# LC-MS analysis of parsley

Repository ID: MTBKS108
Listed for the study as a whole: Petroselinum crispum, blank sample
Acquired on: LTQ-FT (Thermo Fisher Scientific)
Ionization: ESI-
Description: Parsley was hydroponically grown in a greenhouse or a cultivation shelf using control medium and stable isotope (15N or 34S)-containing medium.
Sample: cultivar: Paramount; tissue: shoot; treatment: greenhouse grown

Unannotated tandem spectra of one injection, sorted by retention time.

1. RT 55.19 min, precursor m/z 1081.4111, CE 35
# m/z, интенсивность [%]
429.4213, 16.7
471.3708, 16.6
475.0715, 30.7
486.4149, 39.9
545.3120, 23.5
546.4324, 13.3
563.3154, 22.3
587.2095, 97.0
605.1531, 16.7
659.7478, 33.5
679.3131, 12.7
713.2704, 19.5
877.3351, 22.7
885.3361, 12.0
904.8440, 48.0
905.6676, 100.0
929.6407, 23.7
953.0093, 11.2
968.5750, 14.6
994.4136, 10.4
1015.3058, 24.2
1017.0083, 12.5
1021.3242, 18.1
1033.2434, 12.5
1036.0352, 23.0
1037.3923, 37.4
1062.9961, 31.3
1066.3269, 12.5

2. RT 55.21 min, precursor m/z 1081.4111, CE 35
# m/z, интенсивность [%]
384.9015, 10.2
422.3314, 5.3
474.4989, 11.0
545.2286, 40.9
559.1431, 15.6
563.3129, 22.0
563.9938, 14.8
587.0908, 13.0
588.2285, 18.3
604.6702, 23.0
605.9102, 18.5
629.2441, 9.3
635.3289, 6.8
727.6185, 7.7
768.1550, 6.6
800.1769, 12.1
832.0514, 9.9
876.8197, 4.9
878.0405, 12.4
905.0161, 56.3
905.6798, 40.5
906.5754, 7.1
982.3020, 4.9
1002.5947, 4.6
1020.8402, 7.4
1037.1127, 17.1
1038.2795, 100.0
1064.5037, 9.0

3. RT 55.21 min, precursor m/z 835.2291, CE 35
# m/z, интенсивность [%]
790.6302, 6.6
791.2881, 100.0

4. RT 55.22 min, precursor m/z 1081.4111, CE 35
# m/z, интенсивность [%]
340.0109, 5.4
467.2555, 5.4
493.4068, 14.4
518.1910, 7.2
550.9764, 5.4
561.2592, 7.5
564.2148, 24.6
575.4032, 10.5
605.9517, 13.8
617.0393, 5.7
702.7820, 9.6
743.3261, 5.8
745.1920, 10.8
756.6532, 21.9
757.3816, 41.9
775.2811, 71.0
783.5634, 39.7
802.6902, 6.3
816.9926, 27.6
827.3794, 10.2
845.0875, 8.3
906.2924, 13.7
919.3403, 7.3
931.5353, 6.6
997.0344, 7.7
1039.3218, 100.0
1065.4429, 30.2
1069.1899, 6.9

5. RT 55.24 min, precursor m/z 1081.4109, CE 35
# m/z, интенсивность [%]
417.1098, 7.6
493.5044, 14.2
506.2586, 8.4
545.5039, 10.3
563.0709, 14.7
564.3195, 22.9
587.3224, 6.1
588.1979, 10.0
605.1237, 22.2
606.1216, 7.0
635.2716, 9.3
678.2650, 7.8
812.2352, 7.9
876.5713, 7.2
906.4153, 44.5
919.4512, 9.9
944.8464, 8.4
984.4161, 10.6
995.8970, 10.6
996.5284, 9.5
1002.6796, 6.4
1021.2224, 30.8
1022.2701, 24.2
1034.1353, 11.2
1038.3809, 100.0
1039.2556, 10.3
1049.9014, 9.9
1050.5962, 6.7

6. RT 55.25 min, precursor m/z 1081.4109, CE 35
# m/z, интенсивность [%]
415.2688, 10.0
448.8169, 10.5
450.2897, 17.4
507.5234, 28.3
533.0314, 8.1
543.3580, 8.1
545.9448, 9.2
561.2839, 10.3
565.0948, 11.2
593.4749, 30.6
619.0662, 14.4
636.2114, 14.2
643.4651, 7.7
757.4228, 100.0
775.3295, 74.7
788.4952, 11.5
906.2703, 16.7
907.5166, 11.1
925.4481, 11.2
949.1957, 13.5
954.3516, 28.3
1021.6255, 12.7
1035.2866, 14.3
1037.3839, 8.5
1038.3977, 15.7
1039.4808, 76.9
1046.1516, 38.9
1065.4307, 37.7

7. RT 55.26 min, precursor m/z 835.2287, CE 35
# m/z, интенсивность [%]
791.2181, 100.0
791.8597, 1.1
817.2339, 1.7

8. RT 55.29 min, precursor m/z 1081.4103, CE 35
# m/z, интенсивность [%]
399.0383, 25.6
507.3065, 28.2
527.2546, 36.7
564.8503, 36.0
578.8687, 21.7
587.2079, 30.7
593.1018, 65.9
620.3459, 29.5
631.0568, 45.0
663.3890, 68.2
668.2579, 27.3
695.0764, 40.4
757.0773, 30.3
761.0765, 37.2
775.1615, 100.0
799.4769, 54.7
907.4490, 88.1
947.9479, 20.4
995.7323, 34.3
997.2072, 49.0
1021.6245, 74.5
1035.2548, 49.7
1039.0273, 79.2
1039.8308, 51.7
1040.6616, 21.0
1041.3738, 42.3
1053.4645, 67.8
1065.2476, 60.5

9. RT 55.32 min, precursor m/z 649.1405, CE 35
# m/z, интенсивность [%]
313.1930, 3.7
473.3785, 4.8
587.3857, 1.2
588.3041, 4.7
589.2276, 1.9
603.5547, 1.2
605.1526, 100.0
606.1684, 2.3
607.2296, 1.0
630.2504, 3.0
631.2916, 3.6

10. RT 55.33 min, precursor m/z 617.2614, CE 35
# m/z, интенсивность [%]
269.2060, 2.5
314.2409, 1.3
439.3044, 1.1
473.3328, 1.0
537.2935, 7.9
555.4266, 14.0
563.2760, 1.6
569.2421, 1.8
573.3370, 5.5
581.2762, 21.9
584.3332, 9.7
587.3038, 1.1
599.2556, 100.0

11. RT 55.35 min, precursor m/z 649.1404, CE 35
# m/z, интенсивность [%]
313.0486, 1.7
473.3252, 3.6
587.2991, 1.2
588.2370, 2.3
589.2488, 1.5
605.1215, 100.0
606.3949, 1.4
607.2540, 1.2
616.2473, 1.1
626.6906, 1.6
630.3846, 3.9
631.1736, 1.6

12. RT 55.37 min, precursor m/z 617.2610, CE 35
# m/z, интенсивность [%]
269.2672, 2.4
299.1353, 1.4
314.1747, 1.7
439.3646, 1.8
473.3721, 4.3
511.3291, 1.1
537.3781, 8.9
555.3143, 11.9
563.3198, 1.0
569.2625, 2.0
571.2163, 1.0
573.3080, 5.6
581.3530, 17.8
584.2238, 8.7
587.1208, 1.4
599.3550, 100.0

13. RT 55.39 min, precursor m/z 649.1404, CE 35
# m/z, интенсивность [%]
313.2748, 3.3
473.4030, 2.5
587.2127, 1.3
588.1632, 2.5
589.3771, 1.7
605.1201, 100.0
606.2145, 2.1
626.9953, 1.2
630.2753, 2.6
631.2658, 2.8

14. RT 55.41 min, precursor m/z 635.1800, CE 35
# m/z, интенсивность [%]
209.9399, 1.6
211.1251, 6.3
237.1663, 2.3
239.1610, 4.6
265.1363, 14.9
283.2855, 3.0
284.1407, 13.6
285.1353, 1.6
299.1656, 85.0
309.1545, 6.0
325.1599, 20.1
327.1006, 100.0
341.0853, 3.8
349.0255, 2.1
367.0956, 7.3
427.1139, 3.0
441.0778, 1.4
471.1783, 7.7
473.1256, 4.0
503.2346, 3.0
547.1872, 1.6
575.1550, 19.8
591.0195, 7.9
593.1643, 31.0
596.2540, 1.6
612.2944, 1.6
616.2519, 1.7
617.2112, 4.7

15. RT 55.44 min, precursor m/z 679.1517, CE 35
# m/z, интенсивность [%]
327.1563, 2.4
328.2345, 4.0
368.2925, 1.1
502.5784, 1.8
503.3392, 13.7
563.2498, 1.0
605.2237, 1.2
617.4011, 1.6
618.4641, 1.3
632.9215, 1.6
634.5637, 12.0
635.2039, 100.0
647.2963, 1.0
656.3752, 1.7
661.2970, 3.9

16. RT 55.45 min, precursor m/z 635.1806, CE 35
# m/z, интенсивность [%]
211.1405, 5.7
237.2006, 3.1
239.1039, 5.2
265.1364, 12.0
283.0012, 1.5
284.1460, 18.7
285.1039, 1.6
299.0840, 85.1
307.1058, 3.0
309.0663, 5.6
325.1313, 16.8
327.1275, 100.0
341.0386, 4.5
367.2386, 5.4
427.1030, 2.8
471.0909, 5.5
473.0122, 2.4
503.2172, 2.5
547.2325, 1.6
566.3805, 1.3
575.1519, 17.7
588.2012, 1.3
590.3242, 1.9
591.2505, 5.9
593.2095, 24.5
596.2116, 1.7
616.1273, 3.0
617.2847, 4.8

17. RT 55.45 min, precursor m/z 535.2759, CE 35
# m/z, интенсивность [%]
155.0816, 5.1
261.0411, 4.8
271.2814, 4.4
281.3344, 6.0
301.1910, 5.4
307.7259, 7.3
348.9183, 10.7
354.9086, 6.6
357.2018, 7.5
367.3240, 4.4
372.2353, 3.1
373.3988, 10.7
393.2761, 5.6
405.1577, 4.9
415.4977, 6.0
455.2410, 7.8
459.4261, 3.3
460.1342, 3.9
471.1896, 6.7
473.0633, 14.5
475.3251, 72.6
491.3632, 68.6
492.1979, 6.6
493.3531, 100.0
507.7347, 4.5
513.9196, 5.2
517.2756, 4.2
520.4793, 5.9

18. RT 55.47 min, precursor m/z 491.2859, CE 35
# m/z, интенсивность [%]
287.3562, 4.8
431.3076, 87.9
449.3480, 100.0

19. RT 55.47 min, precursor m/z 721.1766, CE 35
# m/z, интенсивность [%]
327.1169, 2.1
367.1197, 3.0
545.2815, 2.3
546.2442, 4.0
564.3409, 1.4
579.6199, 1.3
587.9954, 1.3
623.1862, 1.1
633.3691, 1.5
674.3270, 1.1
675.1794, 1.2
677.0648, 100.0
688.9993, 1.1
698.4274, 1.0
701.8602, 1.7
703.2136, 3.6

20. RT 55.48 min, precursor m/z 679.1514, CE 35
# m/z, интенсивность [%]
266.1982, 1.1
327.1580, 5.0
328.1785, 6.5
367.2444, 1.2
502.4395, 1.4
503.3854, 27.9
514.0660, 1.2
521.2795, 1.5
562.9652, 1.0
605.1829, 1.3
617.4083, 2.1
618.4821, 1.2
633.0817, 1.6
635.1420, 100.0
656.5090, 1.3
658.2206, 1.6
660.2191, 3.0
661.4132, 3.3

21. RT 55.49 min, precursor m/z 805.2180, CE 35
# m/z, интенсивность [%]
401.3442, 1.8
417.1384, 1.1
563.2529, 1.5
587.1833, 1.7
604.9728, 1.3
628.6783, 2.2
629.6982, 2.4
659.2169, 1.5
700.9958, 1.1
756.5340, 1.3
759.7658, 1.7
761.2416, 100.0
762.9844, 1.8
773.2718, 3.5
787.2361, 3.9

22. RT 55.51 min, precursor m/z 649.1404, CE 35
# m/z, интенсивность [%]
260.9124, 7.4
313.1193, 25.6
314.2934, 14.9
329.9601, 15.1
346.2599, 9.3
355.1616, 15.6
357.4316, 7.6
398.2289, 10.3
418.2819, 21.4
427.3460, 19.2
453.0146, 12.0
455.4003, 7.7
470.4028, 10.5
473.3715, 48.2
474.4347, 37.4
481.9908, 9.2
502.5358, 7.9
564.0594, 6.9
588.2322, 10.9
589.8953, 19.0
605.2476, 10.0
606.2816, 100.0
607.6752, 19.4
609.4523, 6.9
616.6404, 9.9
627.6810, 9.6
631.4273, 33.7
632.3102, 69.0

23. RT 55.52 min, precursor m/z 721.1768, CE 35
# m/z, интенсивность [%]
327.1904, 1.3
367.1586, 2.7
545.3080, 1.9
546.1158, 4.7
547.1962, 2.7
563.4695, 1.7
564.3337, 1.8
579.1208, 1.7
605.3117, 1.1
622.9579, 1.6
630.2421, 1.2
657.4608, 1.1
661.2482, 1.1
672.3950, 1.1
674.3996, 1.4
675.2238, 1.6
676.4805, 8.0
677.1096, 100.0
699.1624, 2.7
702.0016, 1.3
703.2826, 2.0

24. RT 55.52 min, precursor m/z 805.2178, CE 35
# m/z, интенсивность [%]
685.2576, 1.1
705.3011, 1.2
733.4352, 1.3
760.7083, 8.2
761.3320, 100.0
763.0292, 1.3
772.7164, 1.0
773.4172, 1.6
787.5281, 2.4

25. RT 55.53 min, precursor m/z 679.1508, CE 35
# m/z, интенсивность [%]
327.1229, 9.0
328.0952, 10.6
329.1411, 1.3
341.3278, 1.1
367.1680, 1.6
368.2479, 1.3
501.4130, 1.1
502.3908, 1.6
503.3463, 38.8
514.1932, 1.0
521.2134, 2.2
587.2864, 1.7
604.9963, 1.2
617.3859, 3.9
618.4630, 1.2
634.4641, 12.3
635.1674, 100.0
646.2372, 1.4
660.1682, 3.2
661.4011, 4.8

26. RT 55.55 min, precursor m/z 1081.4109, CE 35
# m/z, интенсивность [%]
389.9996, 23.7
431.1017, 4.1
473.3345, 11.7
533.3083, 6.2
553.4543, 5.9
562.9843, 55.8
587.3844, 12.3
591.0739, 3.8
605.4129, 5.3
631.1519, 4.1
761.0153, 8.0
811.4496, 8.0
903.5085, 4.1
905.3243, 71.3
919.0959, 19.1
935.4943, 7.7
937.3994, 7.3
960.2252, 33.5
983.4534, 5.9
1002.9016, 7.8
1004.6145, 10.8
1019.5106, 4.8
1021.1232, 8.0
1033.5723, 5.2
1037.2861, 100.0
1038.9779, 30.6
1062.6183, 4.8
1063.4246, 6.3

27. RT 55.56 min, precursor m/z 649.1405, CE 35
# m/z, интенсивность [%]
212.1187, 8.0
282.9501, 6.6
312.9570, 17.6
314.3701, 9.5
328.0320, 6.9
369.1025, 6.0
371.2615, 6.3
426.2470, 10.0
455.4041, 9.8
473.3738, 56.5
474.4102, 53.8
476.8176, 13.0
504.6036, 8.6
547.0934, 6.5
579.3682, 4.6
587.3032, 10.7
588.9706, 6.0
605.3492, 24.8
606.4058, 100.0
607.4505, 11.8
610.0270, 10.9
614.4789, 7.5
618.4082, 10.8
620.1971, 5.8
628.2153, 10.9
629.5417, 5.0
631.0604, 10.1
632.2919, 36.3

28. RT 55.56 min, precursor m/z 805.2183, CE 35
# m/z, интенсивность [%]
587.2341, 1.0
659.3116, 1.4
705.2575, 2.9
761.1309, 100.0
783.3866, 2.9
786.8881, 4.2

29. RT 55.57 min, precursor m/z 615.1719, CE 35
# m/z, интенсивность [%]
307.2111, 12.6
313.1533, 1.1
325.2340, 1.4
349.1832, 5.2
389.2013, 2.4
407.2529, 1.3
425.2172, 26.3
427.2237, 100.0
451.2348, 4.0
469.1628, 93.1
470.5609, 4.1
471.2410, 37.4
509.1861, 30.7
511.1223, 1.0
513.1851, 7.7
543.0894, 1.2
553.2283, 3.9
555.2802, 2.4
570.5858, 1.7
571.2113, 18.2
597.2634, 6.3

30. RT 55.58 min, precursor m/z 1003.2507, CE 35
# m/z, интенсивность [%]
307.0978, 11.6
373.2258, 14.6
429.1939, 9.4
491.3006, 27.8
579.1705, 12.3
601.3092, 27.6
629.4376, 10.8
693.9661, 35.0
733.9050, 8.8
798.7141, 13.8
825.5630, 14.6
828.1848, 32.1
838.7164, 8.6
841.3610, 10.9
866.4326, 12.4
901.2162, 30.1
914.3479, 17.9
916.9941, 19.1
930.3824, 16.7
941.2892, 14.5
942.4904, 28.6
954.5879, 14.6
956.0936, 7.9
958.0771, 18.3
959.3634, 15.3
984.0571, 68.0
985.0222, 100.0
985.8091, 21.3

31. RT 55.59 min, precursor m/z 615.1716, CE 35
# m/z, интенсивность [%]
307.2392, 11.4
325.1441, 2.9
349.1163, 6.0
389.2516, 1.9
425.2175, 24.3
427.1854, 96.3
451.2515, 4.7
469.1912, 100.0
471.0673, 39.6
509.2133, 36.2
513.0296, 8.0
553.0009, 3.9
555.2272, 2.2
571.1535, 20.0
597.3222, 3.8

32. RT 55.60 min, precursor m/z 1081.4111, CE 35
# m/z, интенсивность [%]
398.3568, 4.2
416.7599, 5.0
427.2282, 7.1
544.9926, 4.7
545.7848, 10.4
546.6196, 4.4
563.2461, 27.7
593.4583, 10.4
609.0941, 8.6
630.7596, 16.1
705.4169, 4.8
718.5172, 5.0
741.4846, 12.4
757.7552, 7.0
837.1260, 4.5
903.4052, 3.9
905.2319, 63.0
919.6160, 21.8
933.4818, 5.1
961.6222, 9.9
995.5345, 4.5
1019.5145, 5.6
1033.0386, 4.2
1037.3369, 100.0
1041.0715, 6.8
1046.3173, 11.5
1050.3082, 6.9
1063.1276, 23.5

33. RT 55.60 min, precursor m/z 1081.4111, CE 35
# m/z, интенсивность [%]
397.1847, 6.9
545.2626, 5.0
546.2029, 5.6
563.2831, 4.0
564.0720, 10.0
572.4641, 7.5
587.0911, 5.3
604.2861, 14.5
608.2384, 9.7
666.4388, 4.0
685.4717, 8.5
687.3395, 6.2
905.4934, 51.3
906.5784, 9.1
918.0664, 8.3
928.2542, 4.6
1021.6865, 14.9
1022.4321, 13.6
1037.3064, 13.1
1038.2935, 100.0
1039.3167, 23.3
1040.2158, 11.7
1046.8096, 23.3
1050.3547, 14.3
1052.0950, 6.9
1054.2872, 4.6
1057.0376, 4.6
1064.8658, 8.8

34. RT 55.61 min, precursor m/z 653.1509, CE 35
# m/z, интенсивность [%]
203.0289, 1.0
221.2250, 2.1
233.1301, 1.3
263.0868, 1.1
271.0962, 4.0
299.0772, 2.6
300.0785, 10.8
301.2383, 2.0
314.0944, 11.0
315.0828, 54.9
323.2068, 100.0
329.1235, 47.0
337.2365, 1.5
353.2306, 2.1
449.3643, 1.1
477.1862, 13.2
491.0835, 4.2
507.3325, 3.1
509.1611, 3.8
608.4394, 1.8
609.1155, 3.4

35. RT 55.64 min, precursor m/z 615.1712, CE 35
# m/z, интенсивность [%]
203.1899, 1.4
307.0615, 9.2
308.1940, 10.7
326.2050, 1.9
349.1146, 2.3
350.2118, 3.5
389.1085, 1.4
390.2303, 1.1
425.1562, 14.0
426.2141, 21.5
427.2090, 36.7
428.1572, 100.0
451.3103, 2.2
452.1734, 5.1
469.3481, 41.3
470.1986, 89.6
471.0503, 12.6
472.2086, 40.4
509.3972, 7.3
510.2726, 35.2
514.1270, 7.0
554.0203, 8.4
556.0270, 1.3
570.6413, 1.1
571.5199, 3.5
572.1248, 15.0
597.4984, 2.3
598.2678, 2.5

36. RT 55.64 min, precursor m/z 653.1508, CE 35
# m/z, интенсивность [%]
221.2042, 1.8
255.1608, 1.0
263.1347, 1.0
271.0388, 3.8
298.1888, 1.8
299.0765, 3.4
300.1263, 10.6
301.2861, 2.3
314.2312, 9.7
315.1833, 53.6
323.0681, 100.0
329.1248, 48.0
337.1808, 2.0
353.2067, 1.2
449.3627, 1.7
459.1895, 1.5
477.1148, 12.8
491.1057, 3.2
507.3080, 1.9
509.0929, 4.9
608.4213, 2.2
609.1235, 3.3

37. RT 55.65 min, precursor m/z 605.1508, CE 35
# m/z, интенсивность [%]
269.0333, 100.0
311.0559, 4.8
443.2068, 5.8
455.2101, 2.4
473.1229, 28.9
545.1907, 28.6
563.2138, 67.3

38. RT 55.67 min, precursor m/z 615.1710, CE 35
# m/z, интенсивность [%]
307.0781, 7.0
308.1515, 7.4
323.9319, 1.2
325.1422, 1.4
349.4178, 2.6
350.2119, 4.1
389.2841, 1.3
390.2143, 1.7
425.1419, 13.3
426.1650, 17.9
427.1888, 43.4
428.2195, 100.0
451.1299, 2.9
452.1426, 3.3
469.3769, 39.2
470.2215, 88.3
471.1796, 11.4
472.1942, 37.3
509.5506, 6.4
510.3024, 34.6
512.3000, 1.1
513.7478, 4.7
514.4592, 2.4
554.2186, 5.7
570.9924, 1.7
572.1435, 22.0
598.1947, 3.2

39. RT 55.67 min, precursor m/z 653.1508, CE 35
# m/z, интенсивность [%]
203.1618, 1.2
221.1454, 2.1
263.1829, 1.4
270.9915, 3.2
298.3190, 1.3
299.2935, 3.9
300.0785, 12.0
301.0965, 2.4
314.1927, 9.0
315.1782, 52.8
323.1887, 100.0
329.1656, 46.7
337.1596, 1.7
353.1114, 1.2
449.3660, 1.2
458.9461, 1.3
477.1121, 11.2
491.1461, 4.4
509.0421, 6.7
609.2436, 4.1

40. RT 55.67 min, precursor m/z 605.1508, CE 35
# m/z, интенсивность [%]
269.0732, 100.0
311.1589, 4.6
443.2065, 5.0
455.2778, 2.4
473.2745, 31.5
545.1866, 31.0
563.1490, 67.4

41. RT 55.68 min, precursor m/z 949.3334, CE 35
# m/z, интенсивность [%]
333.1632, 5.8
375.4327, 8.2
385.0578, 5.0
399.3574, 9.9
427.4760, 6.8
473.3647, 6.2
479.2745, 4.3
605.3666, 10.4
607.1900, 12.2
615.1102, 10.4
617.2775, 4.8
619.0734, 7.2
659.1935, 13.8
679.2289, 39.7
699.3777, 7.3
727.5099, 19.1
729.2664, 6.0
743.3880, 67.9
757.2402, 11.5
769.7549, 5.5
804.7766, 5.9
815.3155, 100.0
823.3707, 11.6
827.3204, 7.4
865.1987, 36.2
889.2856, 4.5
905.3196, 80.0
931.1499, 49.0

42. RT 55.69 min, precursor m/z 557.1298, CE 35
# m/z, интенсивность [%]
163.0936, 2.1
349.1226, 3.9
469.2595, 2.2
471.2032, 4.7
513.0320, 100.0

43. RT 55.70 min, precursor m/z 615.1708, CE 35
# m/z, интенсивность [%]
307.1876, 15.6
308.2224, 8.6
323.0424, 2.0
325.1664, 1.3
326.2903, 1.5
349.2105, 6.8
350.2559, 4.7
389.1384, 1.1
390.2181, 2.5
425.1206, 24.0
426.2866, 24.2
427.2484, 61.8
428.1484, 99.7
451.2206, 6.0
452.1605, 3.7
469.1813, 63.4
470.2619, 100.0
471.1051, 26.3
472.1711, 41.8
509.2955, 17.8
510.3245, 34.9
511.3600, 1.2
513.1224, 4.6
514.1799, 5.7
553.9355, 5.4
571.2163, 9.3
572.2678, 14.4

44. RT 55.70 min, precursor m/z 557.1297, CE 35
# m/z, интенсивность [%]
163.0929, 2.4
349.1394, 4.1
469.2065, 2.2
471.2648, 4.4
513.0737, 100.0

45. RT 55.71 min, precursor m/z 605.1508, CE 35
# m/z, интенсивность [%]
269.1872, 100.0
311.1279, 4.7
443.1501, 4.9
455.1863, 2.9
473.2274, 33.2
545.1795, 30.9
563.1691, 66.7
587.2468, 1.2

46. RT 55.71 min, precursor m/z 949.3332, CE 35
# m/z, интенсивность [%]
277.2006, 7.5
311.2512, 11.4
353.2144, 10.3
375.2932, 8.6
393.2327, 12.6
401.3207, 17.7
419.2001, 14.8
435.3221, 7.0
473.3845, 17.8
545.0358, 9.1
599.4882, 12.2
605.3774, 13.4
617.4306, 9.4
664.5169, 17.2
679.1587, 100.0
681.4905, 7.9
699.2343, 6.9
743.0809, 52.6
743.6868, 30.0
757.2162, 21.0
785.5914, 19.1
795.5673, 7.2
815.3207, 63.2
823.2150, 11.2
865.3516, 29.5
889.3823, 19.2
905.2646, 80.5
931.3547, 27.2

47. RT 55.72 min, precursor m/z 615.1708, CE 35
# m/z, интенсивность [%]
307.1582, 5.6
309.1966, 8.9
327.1002, 13.3
350.2094, 3.1
351.2401, 4.6
369.2159, 7.1
391.3240, 3.0
409.2969, 2.3
425.1685, 9.1
426.3314, 11.8
427.2346, 46.3
428.2482, 33.2
429.2441, 68.8
451.3329, 2.9
452.2554, 2.6
453.1699, 10.3
469.3133, 15.5
470.4872, 43.8
471.2286, 100.0
472.2236, 13.1
473.1652, 90.7
509.3745, 4.1
511.2504, 36.8
515.1508, 34.4
555.2414, 15.8
557.2300, 5.3
573.1406, 21.8
599.3144, 27.1

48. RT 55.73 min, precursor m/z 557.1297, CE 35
# m/z, интенсивность [%]
163.0239, 2.0
349.2125, 4.4
469.2862, 2.4
471.0571, 5.7
513.1103, 100.0

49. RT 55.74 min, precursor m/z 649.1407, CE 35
# m/z, интенсивность [%]
291.3143, 25.3
313.1483, 69.5
352.4106, 25.3
375.9800, 27.2
387.0793, 18.4
412.3909, 40.1
429.8912, 24.3
469.4047, 20.5
472.5561, 39.3
473.2643, 19.3
486.5512, 29.8
499.6642, 51.2
514.4807, 26.9
516.5746, 26.5
517.4492, 43.5
527.5521, 25.2
546.8973, 40.0
588.1187, 34.8
604.2961, 22.5
605.4679, 100.0
607.5821, 35.3
616.7043, 21.3
618.2234, 19.5
626.6292, 38.5
627.4416, 27.2
630.4927, 33.5
631.1705, 37.2
640.0767, 32.8

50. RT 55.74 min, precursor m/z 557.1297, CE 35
# m/z, интенсивность [%]
349.1203, 2.0
457.3693, 1.3
469.3105, 1.9
470.9136, 2.3
513.0795, 100.0
514.2142, 14.7
538.9795, 1.1

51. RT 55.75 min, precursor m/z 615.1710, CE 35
# m/z, интенсивность [%]
307.1053, 4.8
308.2662, 6.2
309.2634, 5.2
327.1278, 11.3
349.3221, 2.7
351.2620, 3.4
369.2296, 4.0
409.1827, 2.3
425.1940, 7.8
426.1469, 8.7
427.2347, 33.5
428.3176, 34.8
429.1879, 70.1
452.2403, 2.7
453.2706, 5.7
469.0596, 15.5
470.3755, 34.1
471.2244, 100.0
472.0975, 13.0
473.2117, 79.4
509.2152, 7.7
510.5519, 9.3
511.3465, 28.1
515.1706, 30.9
555.1765, 17.2
557.2123, 4.4
573.1865, 18.5
599.2792, 17.5
